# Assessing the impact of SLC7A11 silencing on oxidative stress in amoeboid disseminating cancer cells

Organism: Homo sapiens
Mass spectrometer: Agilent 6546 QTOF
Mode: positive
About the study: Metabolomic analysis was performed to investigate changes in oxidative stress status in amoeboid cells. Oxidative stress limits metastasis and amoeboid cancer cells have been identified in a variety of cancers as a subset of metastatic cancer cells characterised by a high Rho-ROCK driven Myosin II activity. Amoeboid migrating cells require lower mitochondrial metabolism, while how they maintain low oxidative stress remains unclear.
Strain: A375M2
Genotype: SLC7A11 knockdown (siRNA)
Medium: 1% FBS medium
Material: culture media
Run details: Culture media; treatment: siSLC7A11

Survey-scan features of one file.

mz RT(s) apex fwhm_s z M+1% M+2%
306.096 504 4.6e4 19 - - -
893.251 505 5.2e4 6 1 36 21
418.129 506 1.3e7 8 1 20 6
340.093 506 6.2e5 8 1 16 5
417.128 506 3.7e5 8 - - -
458.121 506 2.8e5 23 1 18 7
181.059 506 2.0e5 8 1 10 1
312.098 506 1.7e5 9 1 19 8
153.064 506 1.0e5 8 1 10 -
107.059 506 9.4e4 9 1 7 -
419.238 506 7.0e4 7 - - -
372.123 506 4.6e4 8 - - -
565.180 507 1.2e5 7 1 29 8
261.128 507 5.9e4 6 1 13 -
474.086 507 5.3e4 15 1 21 11
440.110 508 1.3e5 6 1 22 6
715.143 508 4.8e4 10 1 24 14
295.091 512 8.8e5 6 1 16 2
464.125 512 1.8e5 6 1 22 4
442.143 512 1.2e5 6 1 25 4
176.055 512 8.6e4 6 - - -
120.043 512 5.5e4 6 1 9 -
209.126 512 5.5e4 6 1 16 -
120.080 514 5.9e4 18 - - -
232.152 515 1.4e5 12 1 14 -
211.142 515 1.3e5 16 1 14 -
118.919 516 5.4e4 15 - - -
277.077 517 8.9e4 9 1 13 -
469.149 517 4.9e4 12 1 23 7
295.126 519 3.1e5 5 1 18 3
869.255 519 2.3e5 7 1 37 17
152.069 519 1.6e5 5 1 11 -
891.236 519 8.4e4 7 1 36 22
209.090 519 6.8e4 6 1 14 -
255.095 519 6.4e4 6 1 16 -
134.059 519 5.7e4 5 - - -
454.104 519 5.5e4 7 2 33 -
341.092 519 5.4e4 6 2 26 -
615.166 519 5.2e4 6 1 28 15
214.916 520 9.8e4 16 1 2 -
196.906 520 8.5e4 16 - - -
133.075 520 8.0e4 5 1 10 -
184.074 521 5.3e4 4 - - -
242.031 525 4.1e5 9 1 12 1
226.054 525 1.3e5 8 1 22 14
393.970 525 7.0e4 6 1 10 -
180.062 526 2.8e6 9 1 9 1
196.026 526 1.6e5 8 1 9 2
124.990 526 1.4e5 8 1 6 -
112.038 526 5.8e4 8 - - -
408.167 527 4.4e5 6 - - -
371.989 527 2.0e5 10 1 11 3
305.154 527 1.4e5 6 1 16 -
177.053 527 7.5e4 7 2 18 -
126.054 529 1.9e6 9 1 7 1
113.022 529 1.1e6 10 1 6 1
188.069 530 4.9e6 6 1 14 1
118.064 530 1.1e6 7 1 9 1
205.095 530 8.4e5 6 1 12 1
143.072 530 6.6e5 7 - - -
159.090 530 6.2e5 7 1 11 1
117.056 530 4.2e5 7 - - -
115.053 530 4.0e5 6 1 11 -
170.058 530 3.9e5 7 1 14 1
142.064 530 3.4e5 7 - - -
158.080 530 2.1e5 7 - - -
400.114 530 1.1e5 7 1 26 6
117.068 530 1.0e5 7 - - -
409.182 530 9.1e4 6 1 25 6
227.077 530 7.8e4 6 1 12 -
146.059 531 1.6e6 7 1 10 1
144.079 531 1.1e6 7 1 12 -
132.080 531 6.7e5 7 1 10 -
130.064 531 2.8e5 7 1 13 1
160.074 531 7.3e4 9 1 14 -
116.048 531 5.5e4 7 - - -
406.169 534 2.5e5 6 1 23 -
316.209 536 5.1e4 5 1 17 -
197.127 539 1.2e7 7 1 13 1
287.095 539 4.8e5 5 1 13 2
169.132 539 1.0e5 7 1 11 -
457.041 539 9.8e4 6 1 14 4
155.116 539 9.7e4 7 1 9 -
523.203 539 8.6e4 5 1 28 -
143.080 539 8.6e4 7 - - -
551.202 539 7.8e4 5 1 25 -
215.137 539 7.5e4 7 1 14 -
281.078 539 7.1e4 7 1 15 -
124.075 539 5.2e4 7 1 12 -
243.132 540 4.8e5 7 1 13 2
265.113 540 2.0e5 7 1 15 2
144.100 540 4.7e4 5 1 7 -
349.180 545 1.3e5 6 1 19 -
158.959 545 5.0e4 13 - - -
196.906 546 9.1e4 21 - - -
212.087 547 1.1e5 6 1 9 -
118.919 547 6.4e4 13 - - -
127.038 547 6.4e4 6 1 9 -
214.916 549 1.1e5 21 - - -
249.155 549 1.1e5 7 1 18 -
136.049 550 5.2e4 6 1 9 -
188.028 553 2.3e5 14 1 8 1
138.021 554 1.8e5 14 1 6 -
221.111 554 1.0e5 12 1 24 13
182.011 554 7.4e4 14 1 8 -
357.973 554 7.3e4 14 1 10 -
237.089 554 5.9e4 12 1 12 -
126.054 555 1.6e6 14 1 8 1
166.046 555 3.5e5 14 1 9 -
325.068 555 2.8e5 11 1 15 -
309.090 555 8.5e4 12 1 29 17
144.064 556 7.6e4 12 1 11 20
261.121 557 2.1e6 6 1 17 2
307.126 557 1.2e6 6 1 17 3
135.067 557 6.9e5 6 1 9 -
329.108 557 2.4e5 6 1 19 3
165.053 557 1.9e5 6 - - -
123.043 557 1.4e5 6 1 10 -
107.048 557 1.3e5 6 - - -
488.130 557 9.0e4 6 1 27 7
119.048 557 6.7e4 6 - - -
134.059 557 6.4e4 6 - - -
521.035 557 5.1e4 6 1 23 -
147.043 557 4.7e4 6 1 8 -
416.113 558 1.0e5 9 1 18 8
311.155 558 5.8e4 4 1 15 -
393.206 560 1.1e5 6 1 18 4
621.210 566 2.0e5 9 1 27 10
643.191 566 6.5e4 11 1 32 11
377.142 567 2.1e5 5 1 23 4
399.124 567 1.4e5 5 1 21 -
118.919 567 5.2e4 8 - - -
246.168 568 1.9e5 5 1 15 -
432.144 569 5.8e4 6 1 19 7
329.108 570 2.0e6 5 1 18 3
261.121 571 2.2e6 6 1 17 2
135.067 571 6.6e5 6 1 9 1
307.126 571 4.7e5 6 1 20 3
107.048 571 1.3e5 6 - - -
165.053 571 1.2e5 6 - - -
123.043 571 8.3e4 6 1 9 -
134.059 571 6.2e4 6 - - -
372.119 571 5.6e4 6 - - -
197.127 574 5.8e6 5 1 11 1
265.113 574 3.3e5 6 1 13 2
243.132 574 1.2e5 6 1 14 -
437.232 574 6.8e4 6 1 21 -
181.095 577 1.1e6 6 1 11 1
229.098 577 6.0e5 6 1 11 4
275.103 577 1.5e5 6 1 16 5
133.030 577 7.1e4 6 - - -
1121.364 579 1.1e6 12 1 46 23
1681.540 579 6.5e4 12 1 81 44
1120.362 579 6.1e4 12 - - -
561.186 580 1.2e7 16 1 29 9
483.150 580 6.9e5 15 1 23 7
307.097 580 6.7e5 15 1 11 5
201.067 580 4.0e5 14 1 9 5
560.184 580 3.7e5 15 - - -
562.221 580 2.4e5 7 - - -
158.025 580 1.6e5 16 1 10 6
455.155 580 1.3e5 15 1 26 8
267.077 580 1.3e5 15 1 17 3
562.314 580 1.1e5 15 1 39 -
255.095 580 9.0e4 15 1 14 -
209.090 580 8.6e4 16 1 14 -
212.035 580 6.6e4 15 1 14 6
419.112 580 5.4e4 15 1 19 -
1143.345 581 6.3e5 9 1 54 25
373.107 581 2.1e5 15 1 17 7
290.071 581 1.5e5 15 1 16 6
563.233 581 5.3e4 17 - - -
558.181 581 4.9e4 15 1 44 -
1159.311 582 6.8e4 17 1 54 26
583.168 583 6.1e6 9 1 26 8
599.138 583 2.8e5 9 1 24 15
582.166 583 1.5e5 8 - - -
584.218 583 6.5e4 7 1 33 -
413.247 585 1.1e5 5 1 24 -
594.361 585 9.9e4 5 2 71 -
775.094 585 5.9e4 9 1 27 13
281.093 585 5.1e4 5 1 18 -
146.025 585 5.1e4 5 - - -
251.100 586 1.3e5 7 1 16 -
303.074 586 1.2e5 4 1 16 -
724.218 586 8.9e4 9 1 30 17
481.258 586 7.7e4 5 1 21 -
297.085 586 6.0e4 6 1 13 -
523.142 586 5.5e4 10 1 24 11
225.098 586 5.3e4 4 1 12 -
432.144 587 2.2e5 9 1 23 7
246.167 587 1.1e5 5 1 15 -
326.114 587 7.1e4 10 1 20 -
543.175 588 1.5e5 8 1 27 10
299.064 589 1.1e5 6 - - -
501.160 590 1.1e5 12 1 26 8
335.103 590 5.0e4 7 1 17 -
664.193 593 2.1e5 10 1 33 14
385.241 593 1.1e5 5 1 26 -
118.919 595 5.2e4 22 - - -
